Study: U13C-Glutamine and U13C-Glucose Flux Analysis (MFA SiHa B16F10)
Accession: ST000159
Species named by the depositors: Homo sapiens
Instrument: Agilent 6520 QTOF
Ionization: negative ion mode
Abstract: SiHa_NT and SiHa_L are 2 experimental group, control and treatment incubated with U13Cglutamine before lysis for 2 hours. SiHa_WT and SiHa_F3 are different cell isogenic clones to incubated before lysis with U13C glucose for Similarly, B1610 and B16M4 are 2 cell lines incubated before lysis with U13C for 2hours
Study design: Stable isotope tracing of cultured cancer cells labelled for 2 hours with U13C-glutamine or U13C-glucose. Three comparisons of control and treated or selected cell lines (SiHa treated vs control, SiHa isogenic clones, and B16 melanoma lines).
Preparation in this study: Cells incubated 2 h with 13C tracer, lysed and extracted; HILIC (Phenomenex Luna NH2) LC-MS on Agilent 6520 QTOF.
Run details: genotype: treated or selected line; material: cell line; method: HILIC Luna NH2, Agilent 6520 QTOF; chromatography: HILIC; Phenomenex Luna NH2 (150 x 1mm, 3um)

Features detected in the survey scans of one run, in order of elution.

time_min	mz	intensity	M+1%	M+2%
11.04	685.964	1.1e3	-	-
11.04	1048.931	1.1e3	-	-
11.04	809.955	1.1e3	-	-
11.05	686.950	2.6e3	-	-
11.05	174.049	2.3e3	-	-
11.05	681.955	2.1e3	-	-
11.07	686.966	2.4e3	-	-
11.07	610.983	2.1e3	-	-
11.07	937.004	2.1e3	-	-
11.07	1043.010	1.8e3	-	-
11.07	775.981	1.8e3	-	-
11.07	644.980	1.3e3	-	-
11.09	510.032	3.3e3	-	-
11.09	485.001	2.2e3	-	-
11.09	939.990	1.9e3	-	-
11.09	659.011	1.9e3	-	-
11.09	1045.953	1.2e3	-	-
11.09	978.933	1.1e3	-	-
11.10	428.027	3.6e3	-	-
11.10	961.036	2.9e3	-	-
11.10	896.925	1.9e3	-	-
11.10	495.007	1.8e3	-	-
11.10	1149.030	1.8e3	-	-
11.10	683.958	1.5e3	-	-
11.10	832.963	1.4e3	-	-
11.10	871.936	1.4e3	-	-
11.10	721.957	1.4e3	-	-
11.10	599.962	1.2e3	-	-
11.10	847.950	1.2e3	-	-
11.10	628.916	1.1e3	-	-
11.10	592.020	1.1e3	-	-
11.12	858.958	1.4e3	-	-
11.12	996.983	1.3e3	-	-
11.14	855.003	2.6e3	-	-
11.14	845.979	2.0e3	-	-
11.14	741.006	1.5e3	-	-
11.14	717.955	1.2e3	-	-
11.14	940.963	1.2e3	-	-
11.14	466.189	1.2e3	-	-
11.14	834.932	1.1e3	-	-
